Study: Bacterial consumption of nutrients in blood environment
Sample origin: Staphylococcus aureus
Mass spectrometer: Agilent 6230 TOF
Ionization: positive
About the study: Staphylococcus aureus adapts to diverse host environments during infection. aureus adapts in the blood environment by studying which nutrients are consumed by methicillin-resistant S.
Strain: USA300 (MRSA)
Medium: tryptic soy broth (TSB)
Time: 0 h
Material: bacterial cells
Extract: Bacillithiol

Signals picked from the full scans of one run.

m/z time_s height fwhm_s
291.112 1422 1.0e4 18
321.027 1422 8.4e3 23
235.123 1423 2.3e4 22
297.160 1423 1.5e4 18
236.122 1423 1.2e4 9
276.085 1423 1.2e4 4
189.060 1423 8.9e3 15
159.000 1426 1.5e4 7
160.078 1426 1.1e4 13
175.043 1426 8.8e3 9
297.155 1427 1.4e4 4
115.081 1429 1.2e4 7
182.090 1430 1.6e4 9
264.104 1430 8.2e3 9
291.116 1431 1.0e4 5
189.063 1431 8.3e3 10
362.974 1433 8.7e3 8
